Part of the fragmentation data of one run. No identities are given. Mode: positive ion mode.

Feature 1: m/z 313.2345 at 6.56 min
105.0338 352
149.0597 999
150.0632 55
313.2327 193

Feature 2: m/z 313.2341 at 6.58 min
105.0336 381
149.0595 999
150.0618 57
313.2337 126

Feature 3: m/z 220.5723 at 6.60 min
77.0405 66
95.0498 127
105.0339 664
150.9843 200
160.9909 128
168.9940 106
179.0010 297
197.0120 511
215.0227 999
216.0218 45

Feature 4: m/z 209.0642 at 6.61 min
95.0485 124
105.0336 999
106.0365 49
116.9997 46
149.0592 333
160.9917 62
179.0018 155
197.0119 300

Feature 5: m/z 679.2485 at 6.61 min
337.1037 999
338.1071 191
365.1346 540
366.1378 118

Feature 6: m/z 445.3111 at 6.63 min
105.0326 57
107.0860 21
133.1022 19
163.0761 106
197.0122 24
215.0232 35
253.0177 22
419.1771 53
437.1808 51
443.2539 21
443.2910 23
443.3413 22
445.3113 999

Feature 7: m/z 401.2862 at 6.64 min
85.0277 35
97.1015 36
105.0336 147
133.9686 35
135.1128 38
149.0586 94
163.0760 164
197.0173 53
199.0294 69
215.0229 71
267.0530 52
285.0628 43
399.0710 38
399.2776 49
399.3072 61
401.2869 999

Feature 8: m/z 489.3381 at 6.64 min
105.0313 61
125.0930 48
127.1110 34
145.1017 43
163.0758 81
197.0082 39
285.0588 32
401.1649 65
419.1744 156
420.1749 68
427.1134 34
437.1886 119
438.1904 59
486.2877 54
487.2628 38
487.3336 64
489.3365 999

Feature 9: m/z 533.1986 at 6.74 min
105.0335 918
106.0371 82
163.0748 999
164.0784 106
197.0113 81
215.0216 131
301.1078 290
359.0789 42
362.1264 924
363.1287 116
381.0990 111
399.1092 434
400.1122 107
503.1351 887
504.1388 266
505.1410 52
521.1453 338
522.1478 104

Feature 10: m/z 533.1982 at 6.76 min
105.0335 934
106.0369 83
149.0589 60
163.0750 999
164.0782 125
179.0012 44
197.0112 85
215.0220 145
240.0897 41
301.1079 265
362.1263 726
363.1292 98
381.0994 127
399.1092 511
400.1128 129
503.1351 779
504.1384 241
521.1459 293
522.1486 94

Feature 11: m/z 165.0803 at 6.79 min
77.0396 229
95.0493 305
105.0351 999
106.0379 142

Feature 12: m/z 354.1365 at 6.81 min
105.0336 999
106.0372 82
149.0594 70
163.0753 460
303.0683 55

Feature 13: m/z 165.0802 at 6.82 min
77.0393 224
95.0493 326
96.0523 42
105.0348 999
106.0378 142

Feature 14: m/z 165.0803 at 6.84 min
77.0396 216
95.0490 337
96.0528 45
105.0351 999
106.0374 145

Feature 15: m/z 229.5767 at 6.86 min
77.0397 54
95.0503 112
105.0339 639
160.9901 102
179.0010 395
197.0114 578
215.0213 999

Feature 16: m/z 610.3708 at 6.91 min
89.0618 223
102.0703 51
121.0671 95
133.0872 262
144.0800 109
147.0828 54
165.0950 41
166.0928 76
177.1143 152
188.1068 58
221.1402 52
247.2082 174
291.2359 73
363.1823 45
407.2080 112
451.2341 87
495.2631 83
607.4448 39
608.0256 418
608.3614 456
608.6956 201
610.3665 999

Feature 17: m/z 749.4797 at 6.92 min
89.0627 96
102.0707 25
121.0681 36
124.0846 29
133.0897 188
144.0814 41
147.0846 21
165.0960 26
166.0952 36
177.1171 92
188.1084 26
221.1440 26
247.2127 109
248.2163 21
291.2392 88
407.2147 33
451.2402 33
495.2669 23
746.4599 81
746.9648 71
747.4681 47
749.4688 999

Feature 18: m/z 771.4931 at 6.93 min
89.0625 82
102.0715 20
121.0685 30
124.0841 23
133.0896 173
144.0813 39
147.0841 23
165.0953 24
166.0944 37
177.1167 80
188.1087 28
221.1441 24
247.2121 93
291.2398 74
407.2143 29
451.2421 30
495.2692 23
768.4730 87
768.9807 86
769.4843 47
769.9884 24
771.4823 999

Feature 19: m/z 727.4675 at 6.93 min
87.0474 143
89.0627 475
102.0709 159
121.0686 294
124.0846 201
133.0898 999
144.0817 220
147.0847 139
155.1030 149
165.0952 199
166.0955 185
177.1171 531
188.1078 115
221.1446 148
247.2117 585
291.2396 456
407.2134 176
451.2395 179
495.2682 132
724.4449 539
724.9484 471
725.4531 265

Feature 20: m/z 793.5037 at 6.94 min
87.0470 19
89.0630 81
121.0675 26
124.0840 19
133.0896 167
144.0811 48
147.0846 19
165.0947 25
166.0957 45
177.1167 84
188.1091 32
221.1446 28
247.2122 84
248.2158 19
291.2393 76
407.2138 32
451.2423 36
495.2682 26
790.4860 83
790.9980 93
791.5029 55
793.4956 999

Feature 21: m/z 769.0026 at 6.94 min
87.0474 119
89.0629 494
102.0710 100
121.0681 184
124.0848 128
133.0897 999
144.0810 260
147.0845 127
155.1032 99
165.0955 151
166.0946 242
175.1013 97
177.1169 543
188.1080 127
221.1449 165
247.2118 586
248.2160 118
291.2394 497
292.2427 101
407.2148 158
451.2399 209
495.2692 155

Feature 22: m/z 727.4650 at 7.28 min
149.0639 129
337.1135 222
355.2911 112
399.3191 180
443.3460 296
487.3740 323
526.4453 138
531.4006 288
570.4721 151
575.4276 344
614.4994 187
619.4556 425
620.4589 150
622.0450 999
623.0475 148
658.5279 179
663.4828 421
664.4856 143
693.4942 120
702.5555 150
707.5105 329
708.5139 123

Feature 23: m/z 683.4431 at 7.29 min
85.1041 101
87.0476 81
89.0628 713
117.0939 120
127.1521 81
133.0902 999
134.0933 66
169.2006 67
175.1011 64
177.1167 553
184.0795 172
221.1438 190
337.1122 171
338.1213 202
365.1450 294
366.1476 251
635.4241 125
671.5118 82
680.4609 381
681.4006 75
681.4511 211
683.4474 181

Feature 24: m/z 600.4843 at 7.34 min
71.0888 47
85.1049 119
87.0470 45
89.0632 513
113.1347 43
117.0946 73
127.1518 43
133.0897 999
134.0934 72
169.1993 104
177.1163 397
213.2271 62
221.1441 77
257.2535 63
289.1921 42
301.2831 48
415.2634 69
583.4559 143
600.4843 93

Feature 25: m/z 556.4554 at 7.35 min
71.0891 79
85.1047 184
87.0467 62
89.0630 804
99.1203 54
113.1360 62
117.0947 96
133.0895 999
134.0922 110
163.0804 61
169.1993 119
177.1169 419
178.1217 55
213.2268 93
221.1435 96
257.2541 91
283.1830 46
301.2821 62
371.2370 121
539.4296 180
540.4321 73
556.4533 50

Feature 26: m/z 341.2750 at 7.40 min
105.0367 290
106.0401 17
119.0069 13
161.0719 12
163.0350 18
163.0797 242
164.0842 34
181.0425 25
183.0836 23
189.0484 15
207.0605 47
225.0743 24
233.0732 32
249.1216 16
251.0854 75
252.0909 13
277.1032 44
298.2827 12
318.2144 22
321.1277 23
341.2751 999

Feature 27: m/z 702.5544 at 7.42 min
85.1040 74
87.0463 48
89.0625 378
99.1199 50
113.1364 58
117.0945 75
127.1517 85
131.0734 49
133.0898 999
134.0940 71
177.1171 516
183.2160 181
184.0771 55
221.1442 124
227.2433 64
265.1692 50
271.2718 101
315.2974 90
503.3201 91
685.5283 300
686.5281 112
702.5551 474

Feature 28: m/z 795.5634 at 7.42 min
133.0898 12
501.2703 11
795.5637 999

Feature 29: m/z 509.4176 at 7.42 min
69.0740 56
85.1046 244
87.0474 50
89.0630 862
90.0704 56
99.1198 56
111.1203 86
113.1330 49
133.0900 999
134.0928 49
177.1172 310
183.2184 70
221.1466 82
239.1537 72
283.1825 99
289.1694 48
327.2080 183
333.1941 65
340.2299 108
377.2321 47
475.2874 57
507.3375 106

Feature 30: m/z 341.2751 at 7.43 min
105.0369 835
161.0682 74
163.0315 77
163.0796 643
164.0833 64
181.0430 103
183.0826 69
205.0954 59
207.0595 177
227.1103 59
233.0766 146
249.1266 52
251.0861 306
252.0884 40
277.0999 155
298.2829 66
303.1158 41
318.2135 132
318.7143 43
321.1290 119
341.2748 999

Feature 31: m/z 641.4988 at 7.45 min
85.1040 47
89.0632 242
133.0891 327
177.1168 138
183.2157 63
325.2065 999
326.2107 168
337.1126 724
338.1157 163

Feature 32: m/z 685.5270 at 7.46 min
85.1046 92
87.0478 64
89.0629 665
99.1218 51
113.1376 67
117.0934 110
131.0742 45
133.0895 999
134.0935 76
177.1176 493
183.2155 160
221.1443 79
227.2419 74
271.2693 86
315.2949 49
355.2930 71
362.2387 64
384.2570 43
619.4532 64
636.4299 55
651.3923 51
682.4581 78

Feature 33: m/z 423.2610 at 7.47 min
134.9878 91
152.9989 398
162.9836 300
180.9945 999
199.0055 166
237.0587 48

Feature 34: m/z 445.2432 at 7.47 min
179.0729 74
259.0408 65
315.1048 87
333.1155 50
389.1800 118
443.3454 999
445.2436 264

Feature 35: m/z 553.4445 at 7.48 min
71.0886 74
85.1048 157
87.0461 43
89.0629 693
113.1360 57
117.0943 53
133.0899 999
134.0938 62
141.1691 48
177.1174 358
183.2169 112
318.2102 74
340.2277 732
340.7293 244
341.2335 58
371.2372 69

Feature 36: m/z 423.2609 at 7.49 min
134.9879 116
152.9989 478
162.9834 350
180.9944 999
181.9980 43
199.0054 157

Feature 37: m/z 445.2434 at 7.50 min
179.0727 89
259.0408 72
315.1050 95
333.1155 60
389.1800 127
443.3455 999
445.2437 281

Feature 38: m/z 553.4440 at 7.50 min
71.0880 123
85.1050 149
87.0470 83
89.0629 812
90.0656 47
113.1358 56
117.0948 61
127.1513 72
133.0897 999
134.0910 77
141.1686 47
177.1170 372
178.1207 74
180.9944 60
183.2144 97
221.1434 49
340.2281 450
340.7288 161
371.2386 72

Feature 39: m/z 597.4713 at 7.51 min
71.0881 60
85.1041 121
89.0630 602
111.1189 46
113.1364 66
117.0948 65
127.1509 47
133.0898 999
134.0935 79
177.1164 357
183.2157 139
184.2210 43
221.1428 96
302.0755 60
358.1392 41
384.2545 467
384.7587 199
385.2578 49
442.2349 44
548.3648 52
595.2641 147

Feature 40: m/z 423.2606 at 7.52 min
134.9875 108
152.9987 494
162.9832 358
180.9941 999
199.0049 172

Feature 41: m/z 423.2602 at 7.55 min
89.0623 41
134.9877 104
152.9987 532
162.9831 362
180.9940 999
181.9982 42
199.0051 174
237.0581 44

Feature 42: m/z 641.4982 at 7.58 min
85.1047 59
87.0477 58
89.0624 571
117.0950 70
127.1521 57
133.0890 999
134.0932 69
141.1690 49
161.1220 42
177.1156 333
183.2141 176
221.1408 76
227.2449 52
271.2705 46
325.2067 324
326.2079 48
337.1118 203
338.1176 52
340.2262 57
575.4227 75
638.4298 57
639.4078 62

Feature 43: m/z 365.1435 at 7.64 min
159.0012 62
163.0831 53
207.0570 49
233.0763 69
251.0819 59
277.0991 71
362.7411 105
365.1442 999

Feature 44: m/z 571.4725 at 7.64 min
85.1041 106
89.0624 546
117.0937 47
127.1507 68
133.0887 999
134.0941 73
163.0791 100
177.1159 433
178.1185 53
183.2154 140
221.1416 101
239.1533 45
271.2689 63
283.1815 50
315.2973 53
337.1112 65
371.2340 311
372.2391 64
553.4389 128
554.4446 74

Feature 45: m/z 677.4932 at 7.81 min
337.1109 180
338.1161 27
365.1426 329
366.1467 67
631.3963 17
677.4938 999

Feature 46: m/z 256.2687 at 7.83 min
88.0766 86
102.0954 147
144.1398 47
256.2686 999

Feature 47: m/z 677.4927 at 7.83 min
337.1098 297
338.1146 65
365.1418 582
366.1460 104
677.4937 999

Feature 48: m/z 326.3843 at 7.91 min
184.2089 35
186.2255 238
187.2269 29
197.0165 14
326.3846 999

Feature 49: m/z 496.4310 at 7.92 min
89.0623 747
105.0374 218
109.1009 189
133.0875 999
142.0874 237
177.1171 309
283.1779 798
460.3140 218
477.3425 240
493.3434 314
494.3523 314

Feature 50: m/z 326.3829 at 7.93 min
95.0866 17
109.0981 19
184.2121 25
186.2245 216
187.2285 42
197.0158 19
326.3846 999

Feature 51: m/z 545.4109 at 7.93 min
81.0343 12
117.0901 26
149.0969 12
175.1342 31
233.0759 26
313.2039 15
331.2157 15
337.1114 106
338.1135 23
389.2549 26
429.2909 16
447.3000 31
494.0168 12
505.3388 38
542.3710 12
542.4136 14
543.3341 17
543.3878 18
545.4126 999

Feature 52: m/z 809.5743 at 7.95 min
89.0631 8
133.0887 10
177.1158 11
184.0770 12
337.1105 12
365.1431 6
806.6218 6
807.5504 5
809.5739 999

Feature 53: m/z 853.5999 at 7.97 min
89.0624 19
133.0905 21
177.1164 17
337.1125 12
851.5312 12
853.6031 999

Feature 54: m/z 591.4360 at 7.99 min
411.3694 999
412.3724 333
413.3755 57
589.4392 240

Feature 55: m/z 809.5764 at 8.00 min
89.0631 12
133.0886 10
177.1146 14
184.0767 24
264.2727 14
337.1072 21
338.1120 11
383.3153 7
493.3152 9
495.2631 36
496.2651 14
721.5216 8
806.5434 10
807.5256 11
809.5748 999

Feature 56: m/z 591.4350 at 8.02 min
411.3690 999
412.3717 310
413.3756 45
589.4384 219

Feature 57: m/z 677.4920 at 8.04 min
133.0874 6
337.1101 65
338.1129 10
365.0815 6
365.1414 124
366.1447 24
677.4922 999

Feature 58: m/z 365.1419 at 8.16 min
89.0613 43
105.0346 63
133.0911 55
243.1025 82
365.1408 999

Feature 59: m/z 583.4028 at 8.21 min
117.0945 35
133.0871 29
162.9810 21
180.9909 70
235.0049 51
236.0086 22
237.0516 22
244.9891 21
262.9997 97
264.0029 60
267.1647 24
295.0863 24
313.2039 26
337.1083 24
365.1393 22
389.2553 21
558.0201 46
563.3821 20
580.3922 22
580.4514 24
581.3715 30
583.4041 999

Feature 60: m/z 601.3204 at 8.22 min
177.0316 29
179.0706 118
197.0822 17
259.0378 151
315.1017 385
316.1039 52
443.1875 30
445.2025 19
471.1830 96
472.1839 19
499.2510 104
500.2525 27
501.2672 42
502.2672 16
527.2466 152
528.2488 39
545.2569 167
546.2588 38
601.3201 999

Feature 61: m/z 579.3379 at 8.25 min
152.9974 63
162.9818 72
180.9926 467
199.0031 87
216.9920 68
219.0088 79
235.0037 324
237.0560 96
244.9881 171
262.9990 999
264.0011 88
319.0625 144
375.1256 49
393.1362 52
449.2001 61

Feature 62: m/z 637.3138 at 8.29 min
147.1189 57
337.0279 212
393.0909 319
394.0949 56
469.1233 42
525.1870 294
526.1904 91
581.2513 999
582.2541 368
583.2560 66
637.3149 437

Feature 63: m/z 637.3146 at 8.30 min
147.1191 93
239.0500 43
337.0281 283
393.0915 396
394.0953 57
469.1240 60
525.1872 317
526.1918 74
581.2513 999
582.2539 338
583.2579 59
637.3142 385

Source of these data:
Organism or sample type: Homo sapiens
Acquired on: maXis
Preparation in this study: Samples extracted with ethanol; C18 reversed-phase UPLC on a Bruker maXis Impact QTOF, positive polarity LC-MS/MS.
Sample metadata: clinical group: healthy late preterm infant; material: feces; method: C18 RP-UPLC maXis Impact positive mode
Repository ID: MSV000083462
